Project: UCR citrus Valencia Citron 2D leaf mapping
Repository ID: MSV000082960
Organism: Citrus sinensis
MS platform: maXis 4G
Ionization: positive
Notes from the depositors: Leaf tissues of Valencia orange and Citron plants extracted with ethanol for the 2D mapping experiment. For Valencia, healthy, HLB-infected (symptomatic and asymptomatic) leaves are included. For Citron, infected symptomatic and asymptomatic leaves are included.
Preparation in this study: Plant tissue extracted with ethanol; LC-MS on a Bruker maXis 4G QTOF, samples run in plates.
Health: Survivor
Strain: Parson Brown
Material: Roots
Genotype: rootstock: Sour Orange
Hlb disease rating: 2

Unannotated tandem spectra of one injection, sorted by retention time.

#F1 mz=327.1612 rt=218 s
106.034; 55
162.132; 35
169.071; 32
197.081; 33
197.129; 31
198.102; 32
217.047; 70
219.038; 35
233.097; 38
238.059; 32
239.068; 100
241.082; 38
250.880; 34
259.102; 41
265.096; 34
271.087; 44
285.046; 38
285.107; 32
297.112; 95
298.104; 32
311.177; 56
314.078; 31

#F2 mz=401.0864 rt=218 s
105.034; 100
105.067; 9
136.086; 6
139.017; 8
145.045; 6
161.026; 6
162.070; 6
163.105; 7
189.084; 8
232.031; 9
261.075; 7
265.104; 9
265.157; 8
287.131; 8
300.146; 7
309.102; 8
313.142; 7
347.036; 10
351.158; 7
383.083; 11
399.213; 8
401.088; 23

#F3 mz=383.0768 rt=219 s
105.034; 100
106.034; 6
175.055; 5
199.093; 5
263.089; 5
273.120; 6
274.082; 4
283.964; 5
294.070; 6
294.314; 4
302.023; 5
302.103; 4
317.129; 4
331.135; 4
341.866; 6
349.292; 5
349.654; 7
356.153; 5
371.190; 5
375.082; 5
380.191; 5
383.078; 27

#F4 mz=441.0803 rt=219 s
159.115; 11
173.082; 11
203.046; 11
203.079; 14
237.086; 19
241.118; 12
253.094; 13
256.068; 14
262.072; 11
263.071; 17
308.170; 15
317.136; 12
331.005; 11
342.162; 11
383.152; 26
391.161; 17
400.116; 12
419.110; 13
420.131; 19
428.482; 16
439.133; 17
441.085; 100

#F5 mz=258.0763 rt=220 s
161.060; 1
187.063; 2
189.057; 4
196.052; 1
201.053; 2
203.074; 1
205.052; 2
213.094; 1
215.060; 5
216.048; 1
216.068; 1
217.049; 5
227.072; 2
228.069; 1
229.053; 8
230.057; 1
230.081; 3
231.058; 1
238.114; 1
243.054; 27
244.066; 3
258.078; 100

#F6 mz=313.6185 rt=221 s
98.974; 62
143.081; 17
149.060; 100
156.043; 20
170.089; 18
175.043; 25
178.074; 32
206.077; 33
216.091; 23
221.097; 18
223.088; 22
229.097; 79
230.107; 19
238.107; 18
240.095; 26
243.076; 23
249.095; 22
259.065; 18
263.094; 30
266.125; 19
274.771; 27
306.165; 20

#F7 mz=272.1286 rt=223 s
120.040; 3
121.027; 100
121.102; 4
122.029; 12
135.081; 59
136.086; 6
137.090; 5
152.110; 10
164.058; 3
173.011; 5
189.163; 3
199.952; 3
202.978; 3
205.232; 2
215.059; 2
228.156; 4
229.094; 3
250.984; 5
262.953; 3
263.311; 4
270.132; 3
272.130; 58

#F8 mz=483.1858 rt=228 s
105.031; 7
127.041; 18
141.069; 7
145.047; 17
157.101; 18
175.035; 8
175.075; 7
179.069; 6
185.097; 21
187.081; 8
207.063; 9
217.122; 100
218.126; 11
231.043; 8
235.134; 72
236.137; 12
245.084; 18
259.132; 12
260.135; 7
301.156; 8
376.118; 7
429.160; 6

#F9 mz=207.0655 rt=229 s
84.961; 9
91.058; 10
105.039; 8
119.049; 13
120.052; 8
138.964; 9
145.028; 10
148.045; 4
162.037; 8
165.019; 9
167.004; 12
169.023; 9
171.033; 20
175.006; 7
175.034; 29
175.969; 4
181.094; 9
184.964; 5
186.967; 6
191.013; 5
192.059; 7
207.067; 100

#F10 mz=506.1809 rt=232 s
145.032; 2
175.038; 2
177.056; 2
184.055; 2
185.062; 2
191.072; 2
199.074; 3
203.071; 13
203.181; 2
204.074; 2
212.049; 2
227.071; 4
229.090; 2
244.107; 2
245.082; 100
246.083; 15
259.096; 7
260.097; 2
262.107; 14
263.098; 5
267.063; 23
433.232; 2

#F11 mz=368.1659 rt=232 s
85.028; 15
97.028; 8
99.046; 9
117.057; 6
127.039; 15
137.065; 7
145.048; 6
175.039; 9
177.010; 7
197.111; 6
199.095; 6
250.032; 8
251.115; 6
279.125; 6
280.128; 6
287.147; 9
297.116; 6
309.140; 7
327.151; 6
345.147; 6
366.163; 6
368.168; 100

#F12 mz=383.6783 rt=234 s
121.026; 2
127.091; 3
178.089; 3
199.037; 2
211.073; 2
245.118; 2
303.111; 2
313.134; 3
336.038; 2
349.208; 2
353.118; 2
360.669; 3
362.129; 2
366.122; 2
366.178; 2
368.663; 3
369.177; 3
374.670; 16
375.177; 3
375.673; 4
376.678; 3
383.678; 100

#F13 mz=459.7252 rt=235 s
171.057; 1
220.127; 1
243.093; 3
267.095; 2
281.344; 2
294.136; 1
315.667; 2
327.106; 1
338.656; 1
353.667; 3
361.183; 2
367.162; 1
379.135; 2
409.696; 1
410.210; 3
410.710; 3
440.870; 1
445.729; 7
446.229; 3
446.738; 2
451.206; 2
459.726; 100

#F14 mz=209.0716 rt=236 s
97.990; 47
114.928; 9
115.999; 33
125.985; 19
128.949; 9
143.998; 15
153.070; 11
172.055; 10
175.045; 12
176.041; 28
183.076; 11
186.053; 11
187.045; 16
189.055; 43
195.060; 20
198.061; 18
199.055; 12
200.064; 20
201.055; 10
202.053; 13
203.081; 12
209.070; 100

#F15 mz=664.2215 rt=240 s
175.037; 11
177.057; 7
207.066; 11
209.083; 10
229.082; 6
231.102; 6
248.001; 6
310.075; 14
325.107; 6
335.126; 13
337.114; 6
339.112; 14
340.121; 100
341.114; 11
349.133; 6
417.153; 10
440.141; 10
502.112; 6
502.171; 37
503.172; 18
662.262; 10
664.223; 75

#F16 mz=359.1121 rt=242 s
105.070; 3
119.048; 2
162.067; 5
165.058; 3
211.113; 4
240.137; 20
241.144; 4
270.089; 2
273.107; 3
280.067; 3
282.050; 4
283.104; 3
298.086; 16
299.073; 3
318.089; 2
326.080; 23
327.083; 3
337.707; 3
343.083; 4
344.089; 19
357.124; 3
359.115; 100

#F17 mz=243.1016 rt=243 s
128.060; 4
131.053; 8
139.089; 5
155.084; 6
156.041; 6
163.071; 7
175.042; 10
184.088; 8
185.064; 5
187.039; 12
187.115; 5
188.046; 5
189.056; 54
200.047; 6
200.195; 5
215.072; 5
215.099; 5
227.187; 5
228.083; 5
229.139; 6
235.092; 6
243.104; 100

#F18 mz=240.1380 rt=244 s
79.055; 11
105.069; 100
106.074; 20
106.863; 7
130.068; 12
131.055; 9
134.101; 10
144.080; 8
153.059; 11
168.075; 10
175.027; 10
177.115; 8
194.083; 9
197.061; 15
198.053; 11
213.060; 12
216.035; 23
220.084; 11
223.129; 8
236.101; 9
237.086; 9
240.140; 79

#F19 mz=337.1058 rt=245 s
93.069; 4
133.106; 7
147.031; 5
167.069; 5
173.052; 5
179.067; 7
204.099; 4
213.088; 5
235.149; 4
239.151; 5
283.021; 5
289.056; 4
294.336; 5
294.891; 6
294.917; 5
297.101; 5
302.045; 7
304.102; 6
308.910; 9
328.261; 5
335.066; 5
337.108; 100

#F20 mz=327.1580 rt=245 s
79.036; 6
119.054; 6
146.974; 8
155.083; 6
197.096; 6
203.038; 7
203.158; 7
213.121; 6
238.067; 12
239.071; 22
255.067; 13
259.099; 10
263.812; 6
271.097; 19
272.096; 8
273.132; 6
285.112; 37
297.113; 20
299.055; 7
315.068; 7
318.070; 6
327.161; 100

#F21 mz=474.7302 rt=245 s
199.042; 4
204.089; 4
229.090; 8
231.079; 5
243.105; 5
248.080; 4
251.064; 4
334.148; 4
343.172; 4
353.676; 4
354.157; 5
357.118; 5
359.105; 4
408.371; 4
410.178; 4
426.207; 8
452.109; 6
465.722; 17
466.224; 6
466.736; 4
473.167; 5
474.732; 100

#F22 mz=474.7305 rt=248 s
192.110; 3
232.044; 3
304.118; 4
325.125; 2
349.120; 2
352.131; 2
354.656; 4
355.185; 3
411.203; 2
416.158; 3
459.727; 7
460.226; 3
460.737; 5
462.118; 3
464.149; 2
465.728; 10
466.224; 7
467.727; 3
468.238; 3
472.204; 3
473.177; 4
474.731; 100

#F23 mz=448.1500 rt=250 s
209.096; 15
212.094; 16
215.106; 16
257.037; 16
269.155; 25
273.068; 16
277.203; 22
283.078; 17
288.090; 27
305.127; 17
324.122; 18
329.024; 17
347.033; 28
355.126; 16
380.062; 24
387.133; 17
396.148; 100
405.146; 27
417.151; 17
426.150; 49
426.659; 30
427.120; 15

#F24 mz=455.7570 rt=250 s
86.095; 100
189.014; 9
197.126; 8
213.155; 12
219.811; 10
233.130; 17
241.178; 9
252.133; 9
253.135; 9
295.178; 11
300.148; 11
339.173; 21
340.174; 15
362.051; 11
380.069; 29
390.204; 14
397.714; 9
399.709; 10
406.730; 11
410.242; 19
421.224; 10
438.233; 13

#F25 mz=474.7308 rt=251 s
228.092; 2
267.121; 2
293.127; 1
303.351; 1
325.142; 1
354.659; 2
411.193; 2
443.193; 1
451.723; 3
459.727; 3
460.225; 3
460.736; 2
461.229; 1
465.729; 8
466.226; 4
466.735; 1
467.221; 1
467.253; 1
467.734; 4
472.225; 20
473.226; 8
474.732; 100

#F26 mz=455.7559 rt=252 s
86.095; 100
147.081; 10
167.066; 11
183.081; 15
195.112; 12
204.028; 11
224.104; 22
235.096; 11
243.121; 12
247.191; 13
325.695; 12
329.885; 11
362.054; 11
363.045; 11
366.059; 10
374.912; 11
390.211; 15
406.212; 21
410.245; 11
438.238; 11
439.229; 12
447.257; 14

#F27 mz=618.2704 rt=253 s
131.084; 14
189.111; 15
193.130; 15
213.089; 21
242.079; 21
250.073; 17
254.161; 16
259.134; 21
265.178; 17
273.060; 15
288.090; 25
313.127; 23
331.109; 16
370.200; 14
391.110; 18
452.233; 15
465.720; 23
474.732; 100
475.232; 71
475.754; 20
541.210; 15
615.319; 23

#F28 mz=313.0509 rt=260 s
149.062; 6
151.080; 7
152.955; 5
157.111; 5
167.031; 6
167.090; 6
183.079; 5
190.090; 5
207.023; 6
216.041; 5
228.047; 6
243.009; 18
250.068; 6
251.097; 5
258.065; 6
266.063; 5
266.157; 8
290.106; 5
290.748; 7
294.088; 5
311.260; 8
313.051; 100

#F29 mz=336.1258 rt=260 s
149.067; 51
163.086; 55
166.027; 53
170.103; 45
219.053; 63
220.092; 59
237.104; 67
238.291; 55
240.935; 51
273.058; 51
275.076; 92
275.102; 69
282.092; 53
288.253; 51
294.080; 51
294.102; 100
297.069; 88
307.190; 51
318.161; 49
327.156; 47
328.129; 59
336.125; 75

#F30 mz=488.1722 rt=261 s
171.085; 10
173.092; 9
199.122; 16
201.093; 8
244.059; 30
245.079; 7
272.056; 100
273.061; 57
274.062; 9
285.121; 10
353.173; 8
374.872; 7
399.198; 29
400.200; 8
443.202; 10
444.212; 7
470.156; 25
471.137; 7
485.185; 8
485.242; 30
486.239; 10
488.166; 14

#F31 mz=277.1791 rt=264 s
165.052; 10
185.928; 12
189.052; 100
198.959; 17
203.083; 11
203.181; 29
205.053; 30
206.045; 11
219.033; 14
221.045; 42
223.901; 12
231.103; 14
234.955; 40
243.106; 27
244.071; 16
252.037; 11
252.964; 18
257.145; 13
259.099; 91
260.101; 26
261.111; 45
277.178; 43

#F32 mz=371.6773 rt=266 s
133.069; 2
176.039; 2
212.110; 3
214.097; 3
233.060; 3
261.028; 3
266.102; 2
277.247; 2
293.050; 3
294.064; 3
327.653; 9
328.159; 6
335.659; 3
340.664; 9
348.654; 3
349.662; 14
350.163; 7
350.663; 4
362.675; 8
363.167; 3
370.129; 3
371.678; 100

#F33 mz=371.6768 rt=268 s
154.087; 5
181.059; 7
208.075; 7
227.084; 4
229.086; 5
240.113; 4
278.137; 4
282.098; 6
290.054; 5
303.064; 5
309.186; 5
327.160; 9
328.157; 5
335.675; 6
340.665; 5
341.102; 5
341.160; 6
349.664; 15
350.164; 6
362.679; 7
363.175; 12
371.676; 100

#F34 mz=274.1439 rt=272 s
99.986; 36
107.086; 30
131.038; 33
158.070; 26
178.957; 30
186.034; 29
189.098; 27
196.117; 33
198.929; 31
202.088; 36
212.073; 29
215.067; 26
234.074; 31
234.952; 79
241.053; 37
253.095; 62
257.073; 59
258.078; 73
261.106; 28
262.103; 64
272.094; 100
274.148; 64

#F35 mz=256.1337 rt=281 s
105.034; 76
105.071; 12
128.062; 31
135.080; 82
161.057; 12
171.081; 13
177.054; 16
189.059; 19
190.030; 20
192.979; 15
199.036; 21
199.076; 23
205.048; 78
212.046; 38
213.090; 15
216.084; 15
217.050; 39
217.088; 44
227.069; 30
229.047; 22
244.073; 20
256.135; 100

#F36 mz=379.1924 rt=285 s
95.011; 10
107.085; 1
120.090; 1
135.118; 1
159.009; 100
160.009; 2
161.004; 3
175.037; 1
177.020; 2
183.115; 1
233.047; 1
243.174; 2
259.096; 1
289.108; 1
322.057; 1
337.682; 1
341.168; 1
363.041; 1
366.133; 6
367.139; 2
367.669; 1
379.190; 24

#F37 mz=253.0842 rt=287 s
87.079; 17
91.054; 2
107.048; 12
117.057; 4
118.039; 3
119.051; 3
123.104; 2
135.066; 10
147.019; 3
147.058; 2
147.082; 3
159.118; 3
166.086; 100
167.090; 17
178.089; 7
188.184; 4
193.116; 4
203.132; 7
218.159; 3
234.147; 15
238.014; 3
253.085; 71

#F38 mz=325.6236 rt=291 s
140.971; 46
151.075; 40
195.075; 44
203.034; 87
225.094; 41
234.045; 40
243.074; 41
255.079; 44
264.231; 72
266.115; 44
268.103; 79
271.092; 98
282.093; 100
283.095; 41
284.870; 40
285.108; 94
291.879; 54
293.082; 73
297.107; 76
302.091; 94
304.096; 51
313.099; 63

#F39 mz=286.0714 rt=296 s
93.064; 4
135.020; 4
157.063; 4
185.105; 4
225.076; 5
228.080; 4
238.084; 5
242.093; 4
243.053; 5
243.097; 6
244.078; 4
252.983; 4
256.068; 6
256.121; 4
258.071; 7
263.002; 5
270.058; 4
273.061; 5
273.080; 5
274.092; 4
282.089; 4
286.071; 100

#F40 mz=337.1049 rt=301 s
110.975; 6
137.095; 5
165.073; 7
175.910; 6
185.119; 5
202.089; 7
219.072; 6
243.183; 8
254.101; 5
272.021; 5
275.304; 6
277.137; 5
277.911; 5
283.052; 6
285.209; 5
292.909; 6
294.928; 13
304.106; 6
308.918; 6
312.926; 7
335.099; 6
337.107; 100

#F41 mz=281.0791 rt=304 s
100.026; 4
139.004; 4
151.037; 4
181.086; 6
191.059; 4
193.085; 4
198.940; 4
203.071; 4
214.054; 4
219.100; 4
220.041; 4
235.086; 4
237.035; 4
239.101; 4
264.971; 4
268.112; 5
269.939; 6
272.076; 7
279.079; 5
279.123; 4
279.191; 8
281.082; 100

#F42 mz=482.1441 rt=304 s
151.116; 3
161.061; 2
195.056; 2
214.047; 3
227.061; 3
244.061; 32
245.064; 7
251.076; 3
256.871; 2
257.127; 2
269.068; 6
272.057; 50
273.061; 12
274.073; 7
310.067; 2
361.074; 2
409.103; 3
452.134; 3
453.139; 2
464.136; 18
465.138; 9
482.144; 100

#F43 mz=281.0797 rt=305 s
107.084; 6
139.117; 6
144.133; 6
167.958; 4
173.006; 5
178.059; 6
179.084; 5
201.004; 4
206.041; 4
216.060; 6
219.062; 4
229.090; 9
230.753; 4
244.097; 6
258.022; 4
259.096; 5
260.059; 5
261.156; 5
269.053; 4
271.058; 4
279.214; 6
281.081; 100

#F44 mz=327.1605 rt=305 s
105.071; 11
155.085; 21
158.040; 13
183.086; 11
184.046; 13
191.056; 10
193.100; 24
193.161; 13
205.128; 18
206.123; 10
239.071; 20
241.050; 29
253.085; 21
254.094; 11
255.074; 32
270.244; 17
271.095; 44
272.096; 14
285.113; 75
295.053; 13
304.041; 11
327.157; 100

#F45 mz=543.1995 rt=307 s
230.081; 3
279.061; 4
280.059; 7
281.083; 12
281.129; 3
281.156; 5
281.262; 3
283.094; 100
284.099; 23
286.125; 3
301.112; 7
301.916; 3
388.120; 3
400.179; 3
482.268; 3
498.487; 4
507.493; 17
510.003; 4
514.892; 3
521.505; 3
540.113; 3
541.196; 5

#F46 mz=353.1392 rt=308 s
129.069; 8
131.049; 10
151.043; 8
161.137; 8
162.065; 10
177.015; 8
179.070; 9
187.026; 7
205.042; 8
232.070; 10
233.013; 15
233.083; 100
251.083; 8
265.144; 8
268.122; 8
269.094; 8
280.175; 8
328.050; 10
331.097; 8
340.781; 11
351.138; 13
353.136; 85

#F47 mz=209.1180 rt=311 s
119.050; 5
125.059; 3
147.043; 10
149.058; 5
151.079; 7
153.056; 35
158.029; 3
163.074; 4
165.093; 4
167.072; 3
168.079; 43
169.082; 12
177.090; 5
179.070; 6
181.088; 3
184.971; 4
185.987; 2
194.067; 4
194.094; 100
195.095; 6
200.092; 4
209.120; 53

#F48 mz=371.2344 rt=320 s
105.035; 45
106.038; 7
121.063; 8
122.067; 4
135.081; 3
187.113; 29
205.124; 28
206.124; 4
268.129; 12
280.057; 3
308.164; 100
309.169; 12
310.108; 5
312.089; 10
326.175; 89
327.176; 11
347.028; 4
354.101; 5
355.099; 3
369.125; 3
369.169; 3
371.238; 4

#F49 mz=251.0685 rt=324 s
134.058; 1
251.068; 100

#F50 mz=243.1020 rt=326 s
121.029; 3
131.048; 23
155.088; 7
159.044; 5
165.068; 7
173.062; 15
175.038; 18
183.083; 4
187.036; 15
188.071; 5
189.055; 16
200.085; 5
201.054; 18
203.073; 5
209.776; 7
211.075; 4
213.049; 6
214.063; 8
215.070; 5
228.078; 5
229.086; 59
243.104; 100

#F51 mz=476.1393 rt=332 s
175.039; 7
187.039; 2
229.086; 60
230.090; 5
245.083; 3
251.068; 100
252.072; 7
257.067; 7
266.071; 16
269.079; 37
270.085; 3
275.075; 7
285.043; 3
292.094; 3
303.054; 5
315.232; 3
362.099; 3
365.109; 4
371.105; 32
372.111; 3
380.110; 9
476.139; 6

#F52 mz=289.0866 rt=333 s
168.058; 3
170.042; 4
175.039; 3
187.041; 5
211.076; 2
213.058; 5
214.061; 4
229.085; 13
230.090; 4
248.058; 4
251.068; 11
257.065; 18
259.064; 3
266.071; 64
266.293; 4
267.077; 5
273.061; 3
275.077; 100
276.081; 5
278.076; 3
285.047; 4
287.085; 3

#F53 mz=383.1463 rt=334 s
155.084; 5
175.041; 5
187.041; 3
229.088; 15
248.061; 6
257.068; 17
263.068; 3
266.072; 44
267.077; 3
275.075; 17
276.082; 3
281.079; 18
285.040; 4
303.056; 15
304.058; 3
321.070; 3
362.104; 6
371.105; 69
372.105; 4
380.114; 26
381.122; 6
383.147; 100

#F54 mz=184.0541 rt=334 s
115.058; 4
129.031; 4
133.043; 10
142.045; 4
143.025; 4
148.029; 4
150.024; 4
152.029; 7
159.959; 9
160.963; 4
161.035; 88
161.166; 4
170.042; 100
171.042; 4
173.053; 7
175.040; 4
176.988; 4
178.061; 6
179.047; 39
180.051; 8
182.049; 25
184.052; 8

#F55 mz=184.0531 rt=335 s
97.972; 5
105.044; 5
128.058; 5
134.040; 7
141.966; 5
143.028; 13
152.035; 30
152.998; 5
154.080; 5
159.971; 18
160.867; 7
161.036; 59
164.043; 15
170.043; 100
170.170; 7
171.034; 5
173.049; 19
178.189; 6
179.049; 32
182.035; 12
182.053; 23
184.055; 24

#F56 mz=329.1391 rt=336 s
167.040; 3
201.057; 4
215.040; 5
215.070; 8
216.035; 4
217.053; 4
229.052; 4
229.085; 5
239.067; 7
240.073; 4
253.087; 5
257.081; 62
258.087; 8
259.094; 7
270.076; 4
271.095; 10
273.075; 6
285.110; 6
297.087; 3
311.128; 10
327.158; 28
329.141; 100

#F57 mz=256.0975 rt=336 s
131.053; 2
155.053; 3
173.060; 2
181.047; 3
184.075; 4
185.079; 3
196.075; 3
198.058; 5
198.879; 3
199.076; 3
201.053; 2
202.031; 2
205.054; 7
210.094; 3
213.078; 14
227.075; 2
229.048; 10
234.946; 3
241.072; 4
244.077; 2
253.955; 3
256.097; 100

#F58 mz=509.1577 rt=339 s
119.086; 5
120.080; 6
134.060; 14
229.087; 6
239.139; 5
251.066; 37
252.071; 15
266.080; 5
267.060; 27
269.079; 17
275.166; 6
279.156; 9
281.080; 100
282.079; 8
283.092; 12
299.091; 19
313.035; 6
347.063; 6
392.107; 7
485.108; 6
507.200; 8
509.160; 62

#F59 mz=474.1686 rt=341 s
175.040; 3
203.075; 3
229.087; 33
230.093; 4
243.080; 6
246.090; 100
247.093; 16
251.067; 25
252.077; 3
255.077; 5
257.066; 3
264.085; 3
266.069; 6
269.079; 11
275.076; 3
285.043; 4
303.053; 4
357.122; 4
360.115; 3
362.099; 5
371.107; 11
380.109; 3

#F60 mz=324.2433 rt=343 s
83.052; 7
86.089; 6
107.046; 5
159.118; 5
164.073; 5
175.119; 7
181.068; 8
183.085; 6
189.133; 10
203.179; 7
207.136; 9
219.176; 5
220.180; 12
229.050; 11
229.090; 8
280.183; 11
281.080; 10
284.103; 5
290.077; 6
291.198; 12
304.090; 6
324.241; 100

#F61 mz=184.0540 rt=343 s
113.971; 4
115.031; 5
131.979; 6
133.043; 13
136.950; 4
138.901; 5
152.030; 12
153.040; 5
159.976; 12
160.057; 4
161.036; 63
162.037; 9
165.036; 11
168.056; 5
170.043; 100
173.047; 8
175.886; 6
176.982; 6
177.987; 5
179.048; 53
181.963; 7
182.050; 13

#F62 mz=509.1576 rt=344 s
229.089; 5
251.069; 33
252.071; 4
259.097; 8
266.068; 2
269.079; 10
270.077; 2
272.067; 2
281.078; 100
282.082; 16
290.075; 2
299.090; 30
300.092; 4
303.057; 2
305.087; 2
322.104; 3
386.107; 2
395.115; 3
401.116; 8
506.658; 3
507.154; 2
509.158; 3

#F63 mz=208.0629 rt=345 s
129.003; 7
149.026; 8
153.040; 5
160.028; 6
161.019; 6
167.038; 11
168.093; 9
169.045; 11
172.049; 6
174.983; 11
175.045; 9
176.115; 6
184.052; 7
185.046; 100
186.961; 6
194.054; 71
194.092; 6
197.051; 6
198.935; 7
199.029; 7
200.046; 5
208.060; 61
